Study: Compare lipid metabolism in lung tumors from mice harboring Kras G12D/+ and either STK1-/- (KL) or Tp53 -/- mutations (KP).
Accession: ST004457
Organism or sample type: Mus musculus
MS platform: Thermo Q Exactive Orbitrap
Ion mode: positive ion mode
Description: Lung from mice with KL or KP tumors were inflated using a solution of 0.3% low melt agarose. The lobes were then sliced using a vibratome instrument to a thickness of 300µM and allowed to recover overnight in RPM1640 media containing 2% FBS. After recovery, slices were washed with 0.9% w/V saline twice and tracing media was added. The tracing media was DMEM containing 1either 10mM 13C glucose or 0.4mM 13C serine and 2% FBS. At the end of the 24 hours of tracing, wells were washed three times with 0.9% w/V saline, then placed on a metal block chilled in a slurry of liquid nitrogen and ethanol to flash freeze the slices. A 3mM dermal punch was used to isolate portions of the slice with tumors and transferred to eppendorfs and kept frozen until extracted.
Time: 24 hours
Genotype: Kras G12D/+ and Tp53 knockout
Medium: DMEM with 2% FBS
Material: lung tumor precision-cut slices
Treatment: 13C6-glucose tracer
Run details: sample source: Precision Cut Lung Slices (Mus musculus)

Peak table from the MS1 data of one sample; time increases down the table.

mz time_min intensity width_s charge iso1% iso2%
740.640 13.82 8.4e5 21 - - -
823.759 13.82 6.6e5 13 - - -
892.679 13.82 6.1e6 7 1 46 23
970.786 13.82 5.3e6 20 1 61 -
772.274 13.82 2.6e6 6 1 67 51
932.767 13.82 2.2e6 15 - - -
895.689 13.82 2.2e6 6 1 68 39
648.555 13.82 2.1e6 6 1 45 -
929.754 13.82 1.7e6 23 - - -
670.537 13.82 1.4e6 6 1 42 -
621.546 13.82 1.2e6 11 - - -
599.503 13.82 1.1e6 15 - - -
988.807 13.82 9.5e5 8 1 68 47
694.611 13.82 7.9e5 7 - - -
712.588 13.82 6.4e5 6 - - -
667.527 13.83 5.0e6 5 1 41 13
948.742 13.83 6.8e5 17 - - -
774.637 13.84 7.5e5 9 - - -
834.790 13.86 2.6e6 23 - - -
625.517 13.87 2.3e6 6 1 42 -
585.524 13.87 1.3e6 5 - - -
890.723 13.88 4.0e6 31 - - -
871.690 13.88 2.8e6 9 1 50 -
670.577 13.88 1.5e6 6 - - -
806.717 13.88 8.2e5 5 1 76 -
647.540 13.88 6.5e5 5 - - -
835.794 13.88 1.6e6 24 1 35 -
568.529 13.88 1.3e6 5 - - -
911.823 13.88 1.0e6 25 - - -
624.555 13.88 7.1e5 12 - - -
722.593 13.88 5.9e5 14 - - -
643.527 13.89 3.5e6 8 1 43 -
758.606 13.89 2.4e6 8 1 46 14
933.788 13.89 8.2e5 15 - - -
600.556 13.89 7.8e5 6 - - -
831.717 13.89 6.6e5 25 - - -
646.537 13.90 1.8e6 5 - - -
565.519 13.90 1.1e6 6 1 43 -
883.772 13.91 2.5e6 17 - - -
721.590 13.91 1.1e6 14 - - -
942.695 13.91 1.1e6 5 1 39 -
976.834 13.91 1.1e6 23 - - -
899.747 13.91 8.0e5 19 1 61 -
580.539 13.92 1.1e6 6 - - -
980.846 13.92 7.9e5 21 - - -
798.683 13.93 6.3e5 17 - - -
634.613 13.94 5.9e6 13 1 44 13
616.603 13.94 4.5e6 13 1 42 13
718.641 13.94 2.1e6 15 1 25 -
561.524 13.94 2.0e6 6 1 40 -
776.653 13.94 1.6e6 8 - - -
670.611 13.94 1.5e6 6 1 59 -
944.719 13.94 1.2e6 21 - - -
579.535 13.95 3.5e6 6 - - -
800.654 13.95 8.3e5 9 - - -
652.641 13.95 7.8e5 4 - - -
876.646 13.96 1.3e6 6 1 52 -
853.715 13.96 1.1e6 8 - - -
952.797 13.96 8.8e5 9 1 65 -
691.597 13.97 1.4e6 8 1 46 -
979.843 13.97 1.1e6 19 - - -
782.760 13.97 8.4e5 20 - - -
933.810 13.97 7.3e5 21 - - -
808.735 13.97 6.9e5 5 1 51 -
856.675 13.97 6.4e5 6 1 80 -
632.634 13.98 3.7e6 6 1 49 32
688.587 13.98 3.4e6 6 1 38 -
804.721 13.98 2.9e6 6 1 50 66
692.655 13.98 2.6e6 6 1 61 12
650.646 13.98 2.5e6 5 1 48 39
910.819 13.98 1.4e6 31 - - -
846.719 13.98 1.3e6 4 1 37 42
799.703 13.98 1.2e6 4 - - -
836.777 13.98 1.1e6 6 - - -
838.784 13.98 8.3e5 7 - - -
684.649 13.98 7.7e5 12 1 69 -
777.656 13.98 6.1e5 9 - - -
1004.844 13.98 5.8e5 13 - - -
824.737 13.99 6.2e6 6 - - -
834.679 13.99 4.8e6 6 1 63 18
826.740 13.99 2.5e6 14 - - -
834.771 13.99 1.4e6 5 - - -
845.717 13.99 8.0e5 4 - - -
714.603 13.99 6.6e5 12 - - -
814.753 13.99 5.8e5 5 - - -
632.561 14.01 9.2e5 7 1 59 -
646.577 14.02 5.2e6 6 1 44 12
629.550 14.02 3.0e6 6 1 40 -
893.733 14.02 6.6e6 25 - - -
664.589 14.02 3.9e6 6 1 45 -
773.653 14.02 3.9e6 6 1 45 14
918.695 14.02 3.2e6 7 1 53 29
891.727 14.02 2.9e6 27 1 41 -
660.629 14.02 2.5e6 6 1 48 -
642.618 14.02 2.0e6 5 - - -
667.599 14.02 1.4e6 6 - - -
615.580 14.02 1.2e6 7 1 43 -
630.597 14.02 1.0e6 5 - - -
964.807 14.02 9.4e5 14 1 70 -
1003.843 14.02 9.2e5 16 - - -
803.701 14.03 5.6e6 6 1 57 22
927.741 14.03 5.6e6 18 1 70 -
908.807 14.03 4.9e6 27 1 72 -
826.722 14.03 2.3e6 5 1 34 24
614.576 14.03 1.5e6 6 - - -
686.573 14.03 1.3e6 5 1 63 -
595.559 14.03 8.5e5 6 - - -
803.673 14.03 7.1e5 7 - - -
652.534 14.03 6.9e5 6 - - -
838.712 14.04 6.6e6 5 1 53 -
636.558 14.04 3.0e6 6 1 50 -
943.716 14.04 1.6e6 24 - - -
860.695 14.04 9.2e5 5 1 58 -
848.746 14.04 7.5e5 5 - - -
676.660 14.04 7.1e5 6 - - -
898.689 14.04 5.8e5 25 - - -
894.736 14.05 4.2e6 26 1 31 9
941.742 14.05 1.5e6 26 - - -
921.706 14.05 1.4e6 7 - - -
643.621 14.05 7.7e5 7 - - -
658.649 14.06 7.0e5 6 1 67 -
894.694 14.07 1.7e6 8 1 60 30
802.669 14.07 1.3e6 9 - - -
932.806 14.07 1.2e6 20 - - -
622.577 14.07 6.9e5 5 - - -
811.670 14.08 3.6e6 2 - - -
758.570 14.08 2.8e6 2 1 37 -
760.586 14.08 2.8e6 2 - - -
833.759 14.08 2.8e6 7 - - -
703.574 14.08 2.1e6 2 - - -
761.579 14.08 1.8e6 4 - - -
706.538 14.08 1.7e6 2 - - -
788.617 14.08 1.7e6 3 - - -
782.569 14.08 1.5e6 2 - - -
783.573 14.08 1.4e6 2 - - -
763.593 14.08 1.3e6 4 - - -
746.569 14.08 1.3e6 2 - - -
799.669 14.08 1.2e6 6 1 43 -
744.553 14.08 8.8e5 2 - - -
838.632 14.08 6.2e5 6 1 58 -
829.746 14.09 5.4e6 7 1 50 75
825.733 14.09 4.7e6 7 - - -
897.706 14.09 1.2e6 9 1 49 60
654.639 14.09 9.8e5 6 1 53 -
839.781 14.09 8.2e5 7 - - -
823.729 14.09 6.2e6 13 - - -
827.740 14.09 4.6e6 8 1 55 -
1630.393 14.09 4.2e6 6 1 118 77
835.768 14.09 1.7e6 7 - - -
853.655 14.09 1.7e6 8 1 58 32
568.566 14.09 7.0e5 4 - - -
940.738 14.10 2.3e6 23 - - -
1656.409 14.11 1.2e6 7 1 115 66
874.731 14.12 7.3e5 6 1 57 -
880.675 14.14 7.0e5 6 - - -
863.697 14.15 5.6e6 8 1 56 17
943.749 14.15 3.1e6 24 - - -
626.626 14.15 1.6e6 6 1 44 30
903.762 14.15 1.2e6 15 - - -
644.595 14.16 3.3e6 6 1 46 11
671.574 14.16 2.2e6 17 - - -
608.616 14.16 1.2e6 7 1 41 29
586.592 14.16 7.5e5 6 - - -
668.625 14.17 3.2e6 17 1 17 -
879.671 14.17 6.4e5 8 - - -
902.760 14.18 1.4e6 19 - - -
942.746 14.19 6.5e5 21 - - -
783.749 14.19 6.3e5 20 - - -
636.656 14.20 2.6e6 6 - - -
906.259 14.20 2.2e6 5 1 73 69
1270.235 14.20 1.0e6 4 1 79 38
1029.868 14.20 9.1e5 25 - - -
647.561 14.20 7.8e5 5 - - -
555.535 14.21 5.1e6 5 1 29 -
654.666 14.21 3.4e6 6 - - -
677.654 14.21 3.2e6 6 1 44 14
818.664 14.21 1.7e6 8 - - -
672.577 14.21 1.3e6 20 1 27 -
1292.217 14.22 8.3e5 4 1 115 -
623.581 14.22 6.1e5 6 - - -
1325.277 14.23 1.6e6 5 1 98 44
1303.295 14.23 1.4e6 5 1 107 43
612.608 14.23 2.8e6 6 1 40 -
553.519 14.23 2.5e6 5 1 30 -
819.668 14.23 8.5e5 9 1 40 81
1575.364 14.23 6.2e5 8 1 101 55
1318.233 14.24 5.8e6 5 1 103 49
1296.251 14.24 5.1e6 5 1 102 47
570.546 14.24 3.1e6 6 1 41 -
686.585 14.24 2.2e6 7 1 45 -
1050.902 14.24 1.5e6 21 - - -
622.578 14.24 1.4e6 7 - - -
575.501 14.24 1.1e6 7 1 33 -
828.684 14.24 6.0e5 20 1 50 -
1531.392 14.24 5.8e5 9 - - -
707.677 14.25 2.1e6 8 - - -
802.632 14.28 3.6e6 8 1 51 -
944.752 14.28 2.1e6 23 1 42 -
708.680 14.28 1.1e6 8 - - -
1028.864 14.28 1.0e6 39 - - -
832.776 14.28 7.0e5 10 - - -
652.660 14.29 1.5e6 6 1 58 -
1532.395 14.29 6.6e5 8 - - -
824.746 14.29 2.5e6 5 1 37 53
793.702 14.29 9.6e5 15 - - -
859.771 14.29 7.0e5 8 - - -
836.695 14.29 6.2e5 7 - - -
884.770 14.30 5.6e6 35 1 58 -
814.713 14.30 3.4e6 6 - - -
849.738 14.30 2.5e6 11 1 62 -
1022.817 14.30 2.1e6 24 1 74 -
853.751 14.30 2.0e6 12 1 65 64
847.690 14.30 1.8e6 15 - - -
848.734 14.30 1.8e6 10 - - -
852.684 14.30 1.3e6 9 - - -
849.676 14.30 1.1e6 9 - - -
959.788 14.30 1.1e6 15 - - -
975.811 14.30 1.1e6 19 - - -
845.663 14.30 7.0e5 17 - - -
808.661 14.30 7.0e5 10 - - -
807.718 14.31 8.4e5 21 1 59 -
623.540 14.31 8.3e5 6 - - -
600.555 14.31 8.2e5 6 1 44 -
770.681 14.32 2.4e6 18 1 60 -
977.757 14.32 1.2e6 17 - - -
847.732 14.33 2.6e6 11 - - -
1049.898 14.33 2.1e6 19 - - -
619.527 14.33 2.0e6 6 1 42 -
858.739 14.33 1.9e6 6 1 52 -
775.722 14.33 1.7e6 19 - - -
848.673 14.33 1.7e6 9 - - -
958.787 14.33 1.6e6 18 - - -
777.729 14.33 1.5e6 21 1 76 87
853.688 14.33 8.0e5 9 1 48 -
597.545 14.33 7.2e5 5 - - -
844.679 14.34 5.8e6 17 - - -
996.801 14.34 5.2e6 14 1 66 -
851.745 14.34 2.5e6 12 - - -
622.537 14.34 2.0e6 6 - - -
886.776 14.34 1.2e6 31 - - -
956.856 14.34 1.2e6 25 - - -
864.759 14.34 9.8e5 5 1 64 -
875.691 14.34 6.9e5 14 - - -
824.673 14.34 6.0e5 9 - - -
828.648 14.35 4.1e6 7 - - -
773.715 14.35 1.7e6 19 - - -
961.897 14.35 9.8e5 27 - - -
830.654 14.35 7.1e5 9 - - -
558.545 14.35 6.2e5 5 - - -
628.551 14.36 8.4e5 8 - - -
920.771 14.36 1.1e6 3 1 57 -
847.755 14.36 7.8e5 4 - - -
577.517 14.37 3.2e6 7 1 43 -
845.682 14.37 2.6e6 18 - - -
829.651 14.37 2.0e6 7 - - -
874.688 14.37 1.4e6 10 - - -
654.649 14.37 1.1e6 7 1 39 -
636.639 14.37 9.2e5 6 - - -
781.743 14.37 9.0e5 20 1 57 -
540.534 14.37 8.8e5 5 1 57 -
1005.869 14.37 8.7e5 19 - - -
635.634 14.37 7.0e5 8 - - -
872.745 14.37 6.7e5 10 - - -
771.647 14.37 6.6e5 11 - - -
767.695 14.38 5.9e6 15 1 46 -
868.731 14.38 3.6e6 12 - - -
772.712 14.38 1.6e6 18 - - -
774.718 14.38 1.4e6 19 - - -
776.725 14.38 1.3e6 20 - - -
960.895 14.38 1.3e6 49 - - -
877.650 14.38 1.2e6 7 - - -
653.646 14.38 1.1e6 7 - - -
978.760 14.38 8.4e5 20 - - -
871.679 14.38 7.3e5 13 1 51 -
772.688 14.38 6.9e5 14 - - -
826.713 14.39 2.6e6 6 - - -
848.694 14.39 1.4e6 13 1 65 24
808.703 14.39 6.8e5 6 1 51 -
861.743 14.39 6.2e5 7 - - -
832.734 14.40 2.6e6 6 1 61 40
876.646 14.41 1.9e6 6 - - -
631.567 14.41 9.6e5 6 - - -
814.724 14.41 6.2e5 4 - - -
596.561 14.42 3.2e6 6 1 41 -
846.686 14.42 1.1e6 17 - - -
601.518 14.43 9.0e5 8 1 39 -
798.676 14.43 7.0e5 9 1 66 -
957.788 14.43 6.4e5 15 - - -
931.773 14.43 6.2e5 29 - - -
954.849 14.44 4.5e6 24 1 74 -
881.733 14.44 7.3e5 15 - - -
670.577 14.45 3.6e6 6 1 37 -
1004.866 14.45 1.3e6 16 - - -
948.881 14.45 1.1e6 22 - - -
653.550 14.45 7.3e5 6 - - -
733.693 14.45 6.2e5 8 - - -
824.740 14.46 1.0e6 5 - - -
936.837 14.46 8.1e5 10 - - -
1011.914 14.46 7.7e5 34 - - -
839.698 14.47 2.9e6 9 - - -
831.762 14.47 9.4e5 10 1 50 70
696.626 14.48 6.7e6 6 1 48 14
628.642 14.48 1.7e6 6 1 44 -
609.564 14.48 1.5e6 8 - - -
646.611 14.48 1.0e6 6 - - -
980.846 14.48 9.1e5 25 - - -
648.553 14.48 7.3e5 6 - - -
643.597 14.49 4.7e6 7 1 44 13
919.696 14.49 1.4e6 9 1 36 -
835.775 14.49 6.3e5 5 - - -
645.543 14.50 1.5e6 8 1 46 -
608.560 14.50 3.6e6 7 - - -
690.603 14.50 2.2e6 8 1 49 20
623.561 14.50 6.8e5 7 - - -
907.794 14.51 2.0e6 26 - - -
904.744 14.51 1.9e6 18 - - -
846.292 14.51 1.5e6 6 1 73 57
693.613 14.51 8.8e5 6 1 35 -
655.566 14.51 8.8e5 14 1 41 -
859.785 14.51 7.0e5 15 - - -
874.630 14.51 6.8e5 7 1 63 -
904.776 14.51 6.0e5 16 1 75 -
861.730 14.53 8.8e5 13 - - -
995.771 14.54 3.2e6 12 - - -
581.550 14.54 3.0e6 7 1 43 -
563.540 14.54 2.8e6 7 1 46 -
598.577 14.56 3.7e6 7 1 44 9
856.723 14.56 2.0e6 6 - - -
603.534 14.56 1.0e6 13 1 50 -
878.703 14.56 7.0e5 18 1 50 -
990.754 14.57 6.1e6 11 1 81 31
860.770 14.57 6.1e6 19 - - -
844.734 14.57 4.1e6 10 - - -
906.791 14.57 2.9e6 25 - - -
672.626 14.57 2.3e6 6 1 49 -
1500.410 14.57 2.1e6 16 1 82 -
648.593 14.57 1.8e6 5 1 47 -
851.697 14.57 1.4e6 10 1 49 -
838.713 14.57 1.3e6 6 1 46 -
998.720 14.57 1.1e6 10 1 59 30
996.774 14.57 8.9e5 11 - - -
944.711 14.57 8.5e5 10 1 68 -
921.693 14.57 8.2e5 13 1 62 -
666.639 14.57 8.2e5 6 1 62 -
981.850 14.57 8.0e5 19 - - -
924.704 14.57 7.9e5 13 1 76 -
952.744 14.57 6.5e5 20 - - -
995.710 14.57 5.9e5 14 - - -
852.744 14.57 2.4e6 14 - - -
632.635 14.57 2.0e6 9 1 50 25
654.658 14.58 1.6e6 6 1 38 45
855.668 14.58 9.4e5 5 - - -
958.880 14.58 6.0e5 45 - - -
861.774 14.59 3.7e6 20 - - -
695.674 14.59 2.2e6 6 - - -
862.735 14.59 6.9e5 6 - - -
878.664 14.59 5.9e5 13 1 80 -
646.577 14.60 6.1e6 6 1 51 7
934.785 14.60 2.0e6 38 - - -
720.665 14.60 2.0e6 23 1 61 21
1498.410 14.60 1.3e6 13 - - -
794.650 14.60 6.2e5 5 - - -
658.610 14.61 1.6e6 6 1 39 -
640.642 14.61 6.7e5 6 - - -
694.670 14.62 4.5e6 6 - - -
931.833 14.62 3.7e6 30 - - -
810.791 14.62 2.9e6 26 1 66 22
629.550 14.62 2.5e6 6 1 44 -
882.760 14.62 1.6e6 30 - - -
862.776 14.62 1.1e6 15 - - -
797.661 14.62 6.8e5 4 - - -
672.592 14.63 2.6e6 6 1 41 -
898.710 14.63 1.9e6 6 1 76 47
696.677 14.63 7.8e5 6 - - -
850.688 14.63 6.5e5 20 - - -
651.533 14.63 6.1e5 9 - - -
939.861 14.63 5.9e5 14 - - -
793.764 14.63 5.8e5 23 - - -
855.730 14.64 2.0e6 12 1 47 93
947.879 14.64 1.6e6 23 - - -
1502.408 14.64 1.3e6 17 1 63 34
550.491 14.64 1.2e6 18 - - -
864.777 14.64 8.5e5 18 - - -
956.837 14.64 7.1e5 25 - - -
843.684 14.64 2.0e6 15 - - -
877.725 14.64 1.8e6 19 - - -
1499.411 14.64 1.7e6 15 - - -
932.837 14.64 1.7e6 29 1 49 -
631.566 14.64 1.4e6 11 1 46 -
1627.475 14.64 7.3e5 10 1 121 -
846.736 14.65 6.2e6 20 - - -
523.472 14.65 9.1e5 16 1 33 -
1010.911 14.65 9.0e5 32 - - -
922.718 14.65 6.2e5 6 - - -
923.721 14.66 1.3e6 9 - - -
549.488 14.67 2.8e6 18 - - -
1707.450 14.67 8.5e5 10 - - -
580.528 14.67 8.0e5 15 - - -
1633.434 14.67 6.0e5 12 - - -
1629.483 14.67 5.9e5 10 - - -
